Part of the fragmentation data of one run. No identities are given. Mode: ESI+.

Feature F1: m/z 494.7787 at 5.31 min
ProductMz, Int. [%]
110.0747, 16
120.0804, 27
136.0767, 100
155.0824, 59
183.1490, 40
211.1447, 24
217.1330, 77
223.1514, 12
229.1550, 31
235.1433, 46
236.1479, 19
245.1254, 37
251.1478, 13
252.1330, 15
254.1506, 13
337.2214, 18
360.1867, 15
365.2203, 26
371.2074, 17
385.2388, 12
399.2003, 24
482.2937, 14

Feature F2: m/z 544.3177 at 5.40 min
ProductMz, Int. [%]
110.0720, 65
116.0717, 100
120.0821, 29
127.0879, 63
136.0773, 24
155.0820, 84
173.1283, 47
183.1489, 45
201.1227, 33
211.1063, 46
211.1444, 43
217.1322, 35
223.1529, 24
229.1537, 66
233.1322, 24
245.1266, 21
251.1488, 34
279.1455, 30
348.2025, 42
383.2247, 36
399.1990, 23
453.2038, 22

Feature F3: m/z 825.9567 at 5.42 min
ProductMz, Int. [%]
169.1341, 14
197.1279, 17
199.1073, 33
227.1032, 49
229.1172, 17
230.1135, 54
245.1273, 14
247.1279, 12
296.1946, 34
331.1607, 18
344.1801, 100
345.1823, 19
395.2632, 20
397.2468, 13
430.2268, 15
527.2760, 13
583.3219, 41
584.3250, 18
626.3472, 22
707.4075, 26
725.4183, 39
726.4196, 16

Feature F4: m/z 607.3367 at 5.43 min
ProductMz, Int. [%]
120.0819, 28
136.0770, 65
155.0808, 45
183.1495, 97
184.1103, 34
211.1424, 34
212.1025, 96
213.0875, 48
215.1368, 35
217.1337, 55
229.1198, 30
229.1541, 48
235.1436, 50
245.1274, 51
246.1441, 41
252.1351, 56
263.1375, 51
337.2252, 100
338.2262, 39
343.1963, 84
344.1813, 46
365.2152, 51

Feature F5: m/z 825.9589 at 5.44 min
ProductMz, Int. [%]
197.1283, 24
199.1089, 34
227.1012, 41
229.1182, 19
230.1142, 44
244.1290, 30
245.1275, 13
296.1960, 28
331.1583, 30
342.1809, 17
344.1802, 100
345.1849, 13
395.2636, 13
455.2644, 21
555.3271, 13
583.3221, 54
584.3242, 17
626.3524, 13
707.4097, 22
708.4067, 14
725.4160, 27
726.4232, 15

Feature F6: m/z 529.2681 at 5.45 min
ProductMz, Int. [%]
98.0610, 8
104.0527, 12
120.0809, 8
136.0770, 8
139.0863, 8
142.0873, 9
144.0838, 5
169.0991, 5
181.0966, 16
183.1495, 5
187.0912, 7
207.1111, 7
225.1227, 32
226.1228, 4
229.1022, 11
229.1552, 100
230.1560, 13
239.0859, 6
255.1160, 7
273.1270, 19
274.1296, 6
360.1950, 6

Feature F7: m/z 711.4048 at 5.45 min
ProductMz, Int. [%]
120.0810, 8
183.1126, 8
197.1282, 10
199.1077, 41
227.1022, 63
228.1065, 8
229.1187, 24
245.1266, 8
247.1279, 12
296.1966, 12
298.1753, 27
342.1797, 19
344.1801, 100
345.1830, 21
369.2479, 10
397.2425, 33
398.2480, 10
455.2641, 18
496.3110, 34
497.3136, 9
583.3235, 36
584.3280, 11

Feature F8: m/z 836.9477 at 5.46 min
ProductMz, Int. [%]
169.1343, 32
197.1285, 35
199.1115, 27
211.1464, 25
217.1306, 28
227.1025, 26
229.1556, 32
230.1142, 100
244.1280, 57
245.1183, 55
296.1975, 21
310.2122, 32
331.1632, 32
342.1798, 26
344.1794, 37
399.2054, 27
423.2950, 26
455.2682, 21
512.2884, 24
583.3287, 21
611.3613, 28
724.4370, 51

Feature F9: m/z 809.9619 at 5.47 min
ProductMz, Int. [%]
195.1124, 4
200.1389, 8
263.1391, 41
264.1429, 5
360.1911, 100
361.1936, 22
638.3498, 7

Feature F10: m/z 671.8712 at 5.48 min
ProductMz, Int. [%]
126.0555, 7
169.1337, 53
170.1376, 7
171.1482, 10
195.1112, 6
197.1286, 100
198.1299, 13
199.1090, 12
199.1422, 10
217.1332, 13
227.1025, 25
229.1182, 5
247.1299, 8
296.1957, 64
297.1970, 18
342.1815, 13
344.1801, 22
367.2683, 7
395.2637, 14
427.2735, 6
583.3249, 8
671.8758, 6

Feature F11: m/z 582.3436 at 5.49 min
ProductMz, Int. [%]
110.0717, 21
136.0769, 55
147.0766, 49
155.0809, 16
183.1499, 50
211.1439, 71
223.1552, 22
227.1017, 13
229.1535, 100
230.1590, 18
231.1229, 32
235.1457, 23
244.1294, 77
245.1273, 22
251.1493, 26
263.1374, 18
284.1359, 18
310.2094, 20
348.2049, 15
360.1900, 14
421.2801, 13
461.2828, 17

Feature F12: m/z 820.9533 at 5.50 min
ProductMz, Int. [%]
126.0561, 6
155.0833, 7
167.1225, 6
183.1479, 12
197.1266, 9
200.1389, 30
217.1333, 6
229.1543, 13
230.1127, 10
244.1283, 16
245.1131, 10
263.1382, 54
264.1411, 11
308.1947, 13
360.1905, 100
360.2465, 6
361.1926, 24
365.2184, 7
382.1741, 9
707.3891, 32
707.8906, 30
708.3947, 13

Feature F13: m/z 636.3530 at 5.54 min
ProductMz, Int. [%]
116.0716, 25
120.0811, 100
136.0762, 29
166.0880, 45
171.1492, 67
183.1484, 29
195.1156, 33
199.1081, 57
215.1363, 26
217.1332, 63
227.1035, 97
229.1550, 49
233.1293, 35
245.1281, 39
265.1552, 28
343.1830, 32
359.2098, 28
455.2666, 72
472.2950, 37
491.2487, 27
583.3209, 71
584.3245, 31

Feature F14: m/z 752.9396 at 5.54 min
ProductMz, Int. [%]
126.0560, 14
166.0833, 7
167.1189, 9
183.1479, 14
197.1303, 9
211.1435, 13
229.1540, 24
263.1378, 57
264.1397, 13
283.2001, 14
298.1734, 9
308.1928, 9
311.1943, 11
360.1907, 100
361.1944, 43
409.2372, 8
424.2764, 18
425.2800, 12
523.3524, 9
573.2175, 8
638.3422, 8
751.4335, 12

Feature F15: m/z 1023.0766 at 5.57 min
ProductMz, Int. [%]
226.1192, 5
245.1173, 4
263.1396, 29
296.1992, 6
340.1617, 8
360.1902, 100
361.1937, 29
362.1980, 4
363.4242, 4
426.2406, 4
453.2429, 7
459.2583, 6
583.3259, 4
635.3569, 7
636.3332, 8
637.3420, 5
638.3500, 4
653.3595, 11
834.4539, 4
933.5322, 5

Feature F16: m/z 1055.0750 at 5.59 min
ProductMz, Int. [%]
200.1392, 15
209.0881, 9
228.1331, 22
245.1130, 100
246.1173, 17
308.1963, 11
325.1890, 9
355.1598, 9
455.2671, 11
583.3226, 28
584.3265, 9
638.3486, 7
818.9586, 9
819.4632, 9
827.4301, 32
828.4293, 17
849.4083, 9
941.0082, 20
941.5120, 25
942.0145, 18
942.5095, 7
1055.0782, 7

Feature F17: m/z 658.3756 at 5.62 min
ProductMz, Int. [%]
98.0603, 14
120.0820, 29
169.1338, 16
171.1520, 16
183.1499, 32
195.1131, 27
197.1276, 29
211.1451, 18
217.1346, 16
242.1485, 18
245.1133, 100
246.1216, 18
308.1972, 15
342.1797, 47
395.2623, 15
409.2374, 14
424.7474, 16
427.2682, 18
441.2520, 17
455.2672, 28
583.3194, 36
620.3470, 20

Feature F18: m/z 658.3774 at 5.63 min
ProductMz, Int. [%]
120.0817, 37
169.1344, 24
183.1486, 31
195.1113, 35
211.1422, 44
217.1322, 64
229.1562, 70
245.1162, 100
246.1171, 25
296.1947, 22
308.1924, 23
314.1822, 22
342.1786, 24
355.1591, 23
358.2096, 22
409.2434, 28
427.2645, 33
428.2714, 25
455.2618, 29
472.2863, 31
486.2740, 29
583.3223, 27

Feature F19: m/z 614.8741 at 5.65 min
ProductMz, Int. [%]
110.0725, 35
120.0796, 26
126.0560, 21
171.1485, 43
183.1482, 56
197.1278, 21
229.1537, 100
245.1266, 22
264.1361, 27
286.1737, 29
310.2113, 27
342.1831, 19
342.2326, 23
360.1882, 28
432.1362, 20
451.2474, 25
544.3584, 19
564.3275, 21
591.7800, 24
592.3210, 63
593.3217, 44
612.3287, 21

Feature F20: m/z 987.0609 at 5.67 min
ProductMz, Int. [%]
115.0928, 7
120.0818, 9
229.1550, 10
244.1287, 9
245.1117, 100
246.1126, 20
337.2221, 7
342.1833, 11
376.1570, 9
427.2688, 7
428.2166, 7
455.2647, 9
583.3214, 24
584.3263, 13
592.2648, 7
620.2722, 8
650.3779, 9
827.4219, 16
828.4250, 14
933.5328, 8
984.4872, 11
985.4821, 8

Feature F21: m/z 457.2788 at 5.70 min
ProductMz, Int. [%]
110.0720, 43
116.0731, 12
121.0890, 11
124.0113, 11
168.1704, 12
183.1393, 12
195.1454, 12
199.1114, 18
205.1537, 11
229.1570, 41
239.1055, 11
261.1376, 14
320.1816, 10
323.1765, 15
334.1895, 34
335.1879, 20
362.1823, 100
363.1849, 22
410.1736, 10
447.2684, 14
448.2722, 10
449.2121, 10

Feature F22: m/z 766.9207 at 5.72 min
ProductMz, Int. [%]
169.1340, 60
199.1077, 23
227.1023, 37
245.1283, 14
292.1295, 17
296.1954, 15
310.1379, 49
342.1805, 28
344.1801, 85
381.2106, 45
382.2148, 20
409.2067, 100
410.2085, 21
427.2700, 14
455.2647, 24
472.2910, 16
480.2798, 32
508.2748, 82
509.2776, 26
583.3240, 67
584.3275, 28
607.3430, 22

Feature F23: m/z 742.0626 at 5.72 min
ProductMz, Int. [%]
98.0617, 6
141.1021, 10
155.1181, 28
183.1120, 12
183.1495, 21
199.1056, 6
200.1397, 100
201.1434, 6
211.1439, 10
227.1020, 6
228.1327, 24
229.1529, 15
230.1117, 6
308.1966, 8
312.1917, 6
325.1862, 6
344.1788, 11
474.7408, 8
638.3466, 13
666.0191, 9
666.3521, 16
666.6927, 9

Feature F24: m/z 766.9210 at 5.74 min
ProductMz, Int. [%]
169.1337, 81
170.1398, 20
199.1086, 24
217.1339, 21
227.1016, 45
229.1164, 25
268.1982, 18
292.1276, 20
310.1400, 27
342.1807, 25
344.1791, 58
381.2120, 44
409.2062, 100
410.2127, 21
455.2630, 19
472.2852, 21
480.2796, 24
486.2728, 19
508.2758, 54
509.2812, 25
583.3220, 43
584.3290, 35

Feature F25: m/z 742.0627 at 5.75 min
ProductMz, Int. [%]
141.1052, 8
155.1190, 22
183.1136, 15
183.1509, 14
195.1113, 9
197.1309, 9
200.1400, 100
201.1403, 12
211.1408, 13
212.1003, 8
227.0992, 9
228.1343, 24
266.1513, 8
300.1930, 11
344.1806, 17
474.7419, 8
475.2446, 15
478.2515, 13
482.7294, 10
632.9929, 8
638.3403, 8
679.8687, 8

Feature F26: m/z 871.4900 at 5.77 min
ProductMz, Int. [%]
172.1127, 13
197.1254, 12
199.1083, 22
226.1174, 17
227.1016, 28
229.1171, 10
247.1316, 14
340.1612, 12
342.1809, 13
344.1802, 43
345.1815, 14
430.2274, 9
455.2639, 17
472.2935, 10
527.2800, 100
528.2809, 23
583.3235, 24
620.3375, 8
638.3457, 10
639.3491, 9
653.3599, 13
654.3649, 9

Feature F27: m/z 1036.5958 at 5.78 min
ProductMz, Int. [%]
181.1002, 6
199.1074, 16
227.1019, 27
228.1045, 8
229.1175, 9
242.1498, 5
326.1702, 10
342.1816, 8
344.1805, 100
345.1835, 23
455.2642, 10
472.2401, 6
472.2923, 8
583.3219, 31
584.3230, 7
585.3201, 10
610.3525, 6
638.3405, 6
639.3521, 6
751.4313, 7
926.4967, 23
927.4988, 15

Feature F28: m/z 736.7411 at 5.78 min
ProductMz, Int. [%]
155.1208, 24
169.1344, 25
183.1465, 45
200.1383, 100
212.1500, 36
215.1380, 25
223.1791, 25
227.1010, 42
228.1041, 24
228.1316, 33
229.1558, 42
230.1197, 36
245.1184, 35
308.1979, 30
310.6717, 29
330.2223, 25
342.1781, 48
344.1796, 33
440.2554, 25
447.3214, 24
468.2375, 34
583.3245, 48

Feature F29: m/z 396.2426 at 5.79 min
ProductMz, Int. [%]
85.8950, 13
99.1070, 11
141.1036, 12
183.0939, 11
183.1470, 17
185.1100, 22
186.1126, 17
195.0929, 21
212.1186, 100
212.1508, 15
213.1184, 32
219.1513, 12
223.0859, 17
229.1531, 49
229.1833, 11
249.0965, 11
308.1799, 14
325.2010, 51
326.2095, 22
336.1707, 12
353.1946, 48
354.1934, 12

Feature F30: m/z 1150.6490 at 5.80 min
ProductMz, Int. [%]
98.1003, 10
197.1647, 29
225.1594, 25
342.1773, 17
344.1795, 25
454.2258, 15
455.2670, 34
456.2693, 10
472.2370, 20
472.2903, 10
572.7374, 10
583.3220, 100
584.3268, 62
679.4404, 13
807.4753, 27
808.4885, 21
810.4330, 11
909.4871, 13
926.4943, 92
927.5001, 55
928.5140, 19
1150.6377, 55

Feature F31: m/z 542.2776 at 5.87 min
ProductMz, Int. [%]
136.0762, 51
138.1282, 100
139.1313, 21
155.0813, 33
167.0851, 25
183.1498, 28
187.1093, 32
188.1423, 35
211.1413, 17
213.0876, 40
214.0914, 19
217.1349, 27
229.1534, 18
245.1244, 16
284.1600, 24
285.1950, 57
286.1997, 29
313.1870, 34
337.2232, 26
365.1620, 17
444.2812, 23
475.2155, 31

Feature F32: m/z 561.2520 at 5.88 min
ProductMz, Int. [%]
140.1444, 27
190.1268, 12
204.1373, 85
205.1433, 14
212.0701, 10
229.1536, 63
230.1566, 17
303.2064, 100
304.2117, 14
310.1208, 11
342.1823, 14
344.1817, 13
345.6635, 13
391.6846, 13
394.1913, 16
427.6928, 10
430.6917, 11
441.2111, 10
441.7133, 24
442.2155, 12
525.2563, 13
525.7511, 13

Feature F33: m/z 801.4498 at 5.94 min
ProductMz, Int. [%]
104.0573, 16
125.0806, 15
155.0820, 14
169.1316, 15
182.0141, 14
201.1079, 14
204.1384, 15
226.1452, 14
228.1315, 14
229.1563, 16
233.1247, 16
254.1351, 15
263.1369, 22
308.1949, 20
360.1916, 100
362.1896, 16
389.0308, 17
552.3181, 14
594.3310, 14
635.2606, 14
638.3629, 17
771.8382, 14

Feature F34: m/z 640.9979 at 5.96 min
ProductMz, Int. [%]
107.0533, 40
113.0799, 35
126.0607, 35
155.0548, 37
167.1177, 36
218.7717, 41
229.1547, 100
230.1106, 63
244.1336, 68
245.1250, 37
251.1524, 35
281.1818, 35
293.0581, 33
297.9344, 39
316.1076, 35
331.1116, 37
356.1406, 39
360.1866, 82
561.2679, 37
582.0508, 34
602.0201, 97
602.3786, 51

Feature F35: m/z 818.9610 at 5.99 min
ProductMz, Int. [%]
127.0839, 20
155.0801, 18
183.1475, 25
199.1081, 58
211.1455, 18
227.1003, 52
228.1045, 18
229.1175, 42
229.1527, 20
245.1357, 19
247.1347, 18
326.1658, 28
344.1806, 100
345.1880, 22
399.1977, 21
409.2745, 28
455.2624, 32
456.2693, 18
583.3229, 33
611.3500, 25
710.4256, 46
711.4230, 24

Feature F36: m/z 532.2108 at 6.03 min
ProductMz, Int. [%]
86.1033, 4
116.0683, 7
157.0613, 7
165.0963, 5
171.0446, 30
171.0827, 6
181.0648, 7
183.1449, 7
199.0757, 100
200.0791, 10
202.9388, 5
212.1424, 4
217.1318, 5
229.1567, 11
242.1613, 7
256.0971, 21
257.1003, 6
300.0663, 12
316.6839, 4
415.1264, 4
450.7461, 4

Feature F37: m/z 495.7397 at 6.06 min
ProductMz, Int. [%]
107.9685, 14
110.0740, 31
116.0736, 14
137.0178, 12
140.1472, 14
154.1551, 16
160.0423, 20
167.0908, 16
171.0452, 100
172.0479, 20
181.0652, 13
183.1504, 16
189.0702, 15
199.0743, 97
200.0765, 19
211.1420, 28
222.0061, 14
223.1548, 31
229.1174, 14
251.1477, 24
253.2270, 21
256.1019, 16

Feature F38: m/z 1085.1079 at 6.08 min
ProductMz, Int. [%]
199.1076, 18
227.1013, 39
228.1059, 18
229.1571, 14
247.1277, 15
344.1803, 100
345.1848, 34
409.2444, 20
455.2635, 24
472.2320, 17
496.3155, 14
497.3153, 13
537.3008, 20
583.3258, 42
584.3326, 16
638.3503, 41
848.4499, 32
926.5010, 37
927.4999, 21
1032.6122, 31
1033.6034, 16
1034.6112, 26

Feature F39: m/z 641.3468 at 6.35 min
ProductMz, Int. [%]
101.0739, 28
183.1207, 34
199.1102, 63
227.1032, 40
229.1179, 34
245.1296, 32
256.0948, 29
290.2946, 27
326.1691, 26
328.1990, 57
338.1801, 34
344.1833, 100
353.0625, 25
356.1996, 25
381.3102, 24
427.2751, 26
455.2644, 58
515.9370, 24
531.2996, 24
583.3297, 35
585.3271, 36
602.0289, 47

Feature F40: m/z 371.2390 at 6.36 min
ProductMz, Int. [%]
97.9901, 12
105.0728, 12
124.0844, 16
132.0492, 13
140.1465, 16
142.9514, 12
163.0059, 12
183.0562, 12
183.1019, 17
199.0889, 14
201.0403, 14
230.7814, 14
237.1300, 12
262.8183, 16
265.9536, 14
292.1536, 12
297.9860, 21
313.2302, 13
325.2203, 15
329.1866, 22
355.9520, 13
371.2391, 100

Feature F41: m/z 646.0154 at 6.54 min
ProductMz, Int. [%]
120.0804, 10
135.0539, 11
155.0078, 10
192.8445, 10
199.0747, 10
237.9480, 11
264.9171, 11
273.1630, 11
287.1700, 9
310.8703, 11
315.0022, 10
356.9013, 9
395.6813, 11
426.7517, 12
452.2413, 11
482.6930, 11
492.8124, 10
517.2923, 10
550.7448, 11
577.0505, 10
580.2736, 10
644.0115, 100

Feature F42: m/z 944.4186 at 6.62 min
ProductMz, Int. [%]
155.0827, 9
171.0439, 8
199.0753, 48
200.0749, 10
217.1339, 8
218.1331, 8
229.1544, 100
256.0952, 23
257.1012, 7
274.1562, 20
302.1470, 17
313.1177, 8
410.1719, 9
411.1720, 6
473.2761, 17
474.2742, 8
529.2453, 13
530.2501, 10
530.2949, 31
531.2962, 9
557.2343, 13
785.3851, 8

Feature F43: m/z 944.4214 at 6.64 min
ProductMz, Int. [%]
98.0629, 9
154.0564, 7
199.0765, 75
200.0772, 13
217.1348, 13
229.1547, 100
230.1627, 10
256.0936, 34
274.1522, 17
302.1463, 10
313.1149, 9
320.1211, 7
410.1711, 10
415.1296, 10
473.2695, 23
473.3016, 10
474.2784, 12
529.2444, 14
530.2947, 22
622.0376, 8
799.9406, 7
824.9675, 8

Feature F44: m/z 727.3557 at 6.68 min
ProductMz, Int. [%]
104.0756, 13
182.9540, 16
183.1046, 12
183.1505, 67
211.1452, 100
245.0094, 12
307.0768, 13
326.0776, 11
326.2062, 27
327.2119, 11
349.1824, 12
358.1493, 14
374.1591, 61
375.1673, 18
383.2301, 13
402.1542, 54
403.1520, 16
441.2751, 11
499.2165, 25
500.2098, 19
644.0079, 24
645.0027, 11

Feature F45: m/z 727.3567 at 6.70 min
ProductMz, Int. [%]
116.0711, 36
130.8640, 11
134.0187, 10
183.1492, 63
208.1148, 12
211.1438, 42
235.1383, 11
261.0744, 13
308.1076, 10
326.2049, 38
327.2029, 10
341.0089, 10
374.1586, 100
375.1629, 17
384.8936, 11
399.9793, 11
402.1526, 71
417.9683, 11
438.7647, 10
644.0104, 25
645.0278, 10
664.9194, 10

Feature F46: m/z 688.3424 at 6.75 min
ProductMz, Int. [%]
115.9987, 4
116.0723, 7
117.0050, 4
142.0876, 6
163.2040, 4
182.0919, 4
183.1489, 44
184.1522, 9
211.1437, 45
212.1523, 10
229.1492, 6
234.2339, 5
268.0725, 28
269.0731, 9
326.2072, 17
327.2079, 10
335.1493, 100
336.1558, 12
363.1441, 58
364.1501, 7
433.2071, 6
460.1946, 10

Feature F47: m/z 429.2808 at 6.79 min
ProductMz, Int. [%]
48.9172, 7
90.9697, 8
99.0457, 8
107.0831, 8
119.0861, 26
125.0361, 8
133.0679, 9
135.0808, 21
138.0949, 7
161.1004, 10
176.0615, 8
191.9594, 8
194.1359, 8
274.8907, 7
298.9784, 7
302.1767, 7
325.1342, 8
366.1997, 8
386.9833, 7
387.2307, 16
411.2452, 7
429.2804, 100

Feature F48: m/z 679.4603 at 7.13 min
ProductMz, Int. [%]
130.9961, 4
135.0010, 4
140.9054, 3
152.0596, 4
176.8750, 4
232.1668, 5
273.7451, 3
282.1395, 6
297.1768, 4
302.8200, 4
315.7898, 3
386.8151, 3
437.1948, 5
492.7071, 3
524.8664, 4
566.0115, 4
579.2642, 4
599.7084, 3
608.3314, 4
618.0930, 4
643.2223, 4
679.4564, 100

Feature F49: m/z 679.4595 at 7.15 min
ProductMz, Int. [%]
82.9509, 3
146.9361, 3
149.0424, 4
207.0602, 4
208.0884, 5
244.1236, 4
290.9285, 4
325.2814, 3
362.1787, 4
364.1828, 5
370.7676, 4
418.8226, 4
436.1956, 4
449.1736, 5
463.0860, 3
510.2053, 4
510.9285, 4
520.5986, 3
535.0071, 4
545.4769, 4
608.2873, 4
679.4603, 100

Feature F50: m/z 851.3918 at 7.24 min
ProductMz, Int. [%]
196.8543, 8
228.2699, 14
235.1293, 10
257.0592, 10
303.1276, 9
311.1311, 10
357.8901, 8
365.0217, 10
383.0786, 9
437.1924, 100
437.2369, 9
438.1963, 42
439.2025, 15
440.1862, 8
440.3781, 8
455.1830, 11
516.3257, 8
528.5344, 8
603.1697, 9
621.8894, 10
647.7324, 13
808.0128, 9

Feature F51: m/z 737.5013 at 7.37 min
ProductMz, Int. [%]
136.0747, 4
205.1025, 4
234.0847, 3
240.2011, 5
246.8863, 4
250.2523, 4
267.0928, 4
290.8774, 5
306.7624, 3
307.0096, 3
312.7801, 3
319.6662, 4
391.0293, 4
403.1984, 4
437.2009, 4
458.9755, 4
485.2823, 3
566.5175, 5
613.0472, 4
684.3488, 3
721.0538, 4
737.5003, 100

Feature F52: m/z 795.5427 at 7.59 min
ProductMz, Int. [%]
158.9055, 11
164.9255, 10
175.1346, 9
218.9162, 9
245.0752, 12
264.0222, 10
294.1077, 9
311.0181, 11
325.1097, 9
329.2375, 12
343.2783, 11
407.0400, 10
427.2003, 9
444.2792, 11
535.0526, 9
545.5471, 10
549.6873, 10
643.0112, 9
746.6927, 11
751.6114, 9
781.0345, 9
795.5472, 100

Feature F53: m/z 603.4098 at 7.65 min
ProductMz, Int. [%]
107.9706, 9
133.0907, 8
143.0846, 8
200.9925, 7
204.1073, 6
209.1133, 7
236.0905, 7
250.8125, 8
252.9357, 9
261.9168, 7
267.0344, 7
268.9642, 6
291.9907, 7
316.9177, 9
337.1984, 8
353.9447, 9
371.1579, 6
377.2085, 6
402.7276, 6
491.3621, 7
525.1122, 7
603.4067, 100

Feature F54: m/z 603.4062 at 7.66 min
ProductMz, Int. [%]
100.9501, 8
163.0594, 9
189.1114, 7
208.9036, 8
213.1079, 7
216.9205, 8
233.1904, 8
275.1513, 7
275.8211, 7
277.2061, 9
324.8120, 7
325.1886, 8
326.9507, 9
344.2952, 10
348.7580, 7
375.2712, 9
420.1703, 10
442.7090, 8
451.0424, 9
517.0759, 8
579.0681, 7
603.4062, 100

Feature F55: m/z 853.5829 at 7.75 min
ProductMz, Int. [%]
115.9581, 10
172.0333, 11
180.8976, 11
189.0129, 13
219.1337, 13
234.0789, 12
260.8306, 14
336.2719, 11
424.2099, 12
522.8143, 11
545.7927, 10
568.5919, 11
588.6652, 10
607.0621, 11
620.6061, 10
625.9660, 12
641.2374, 10
644.0204, 11
645.0082, 13
728.1763, 10
750.9567, 11
853.5857, 100

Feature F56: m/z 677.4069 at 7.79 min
ProductMz, Int. [%]
114.0077, 7
128.9609, 6
133.0930, 7
154.9881, 6
158.9680, 6
189.0813, 7
196.8654, 6
200.0607, 6
221.1393, 6
227.9396, 6
290.2135, 6
294.9842, 7
308.1846, 9
331.1588, 6
400.2700, 6
437.0263, 6
460.3650, 6
564.3478, 8
572.0004, 6
595.3738, 8
631.3990, 7
677.4080, 100

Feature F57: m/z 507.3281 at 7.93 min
ProductMz, Int. [%]
111.0472, 1
121.0650, 1
127.0383, 1
155.0672, 1
164.9261, 2
171.0724, 1
175.0056, 1
199.0891, 1
218.0697, 1
228.2549, 2
243.1186, 2
259.1543, 1
296.8102, 1
306.1412, 1
309.2720, 2
333.3112, 1
381.1879, 2
395.8953, 1
421.2185, 3
485.0111, 1
505.1262, 2
507.3278, 100

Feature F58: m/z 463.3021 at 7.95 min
ProductMz, Int. [%]
111.0442, 3
127.0377, 3
135.0772, 3
140.0854, 3
162.0481, 3
169.9747, 3
184.9574, 3
186.0911, 3
190.9694, 2
199.0919, 3
232.0759, 3
232.1002, 3
265.2152, 2
322.0450, 3
330.0096, 2
335.8056, 3
337.1584, 11
345.2321, 3
350.1814, 2
378.1998, 3
455.7065, 3
463.3011, 100

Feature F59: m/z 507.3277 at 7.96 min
ProductMz, Int. [%]
107.9645, 4
134.0211, 4
136.0818, 8
148.0298, 5
155.0698, 5
156.0740, 5
158.9606, 4
171.0312, 5
171.0567, 5
202.2175, 5
232.0608, 6
232.8579, 5
258.8664, 5
287.1502, 4
331.0251, 5
357.2586, 4
382.2271, 5
395.1916, 4
421.2101, 4
474.2276, 4
505.3445, 5
507.3275, 100

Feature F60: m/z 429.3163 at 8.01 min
ProductMz, Int. [%]
98.9887, 4
107.9644, 4
143.0704, 5
158.9707, 5
215.0945, 4
255.2394, 5
261.1313, 6
292.9155, 4
311.2932, 4
315.2178, 5
321.0112, 5
324.3321, 5
326.1533, 4
349.2557, 4
371.8977, 4
381.2600, 4
382.2038, 4
382.2699, 4
400.7873, 4
413.4900, 5
425.1317, 5
429.3170, 100

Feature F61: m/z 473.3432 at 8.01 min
ProductMz, Int. [%]
126.8723, 8
145.0699, 10
173.0127, 10
175.1368, 9
178.8980, 8
196.8683, 7
199.9792, 10
200.1311, 7
217.1636, 8
227.9877, 7
228.8950, 8
243.2858, 7
277.9977, 8
284.2873, 8
306.1605, 7
313.2339, 12
354.2067, 7
372.3349, 11
402.1455, 10
425.2957, 9
471.3179, 9
473.3416, 100

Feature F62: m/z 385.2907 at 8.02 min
ProductMz, Int. [%]
111.0305, 9
115.0182, 7
131.0484, 9
136.9341, 17
164.9330, 6
186.0133, 8
197.1305, 9
205.0428, 9
272.0867, 9
272.9301, 7
284.8674, 6
284.8976, 8
296.1052, 8
311.1757, 6
322.8231, 12
324.3298, 8
329.1651, 7
338.3421, 10
342.2144, 8
357.2661, 6
367.0831, 7
385.2923, 100

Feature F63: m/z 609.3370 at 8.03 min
ProductMz, Int. [%]
135.0010, 2
147.0808, 2
164.9170, 2
167.9335, 2
178.1357, 2
196.8601, 2
203.0546, 2
242.2822, 2
281.0954, 2
282.2798, 2
317.2009, 2
392.1112, 2
396.8254, 2
406.7870, 2
416.8073, 2
442.1989, 2
494.8097, 2
604.5132, 3
606.4240, 6
607.3251, 2
607.5704, 2
609.3387, 100

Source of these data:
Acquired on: maxis
Preparation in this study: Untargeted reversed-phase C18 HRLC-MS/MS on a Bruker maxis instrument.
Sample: medium: CA-MHB; run type: medium control
Study: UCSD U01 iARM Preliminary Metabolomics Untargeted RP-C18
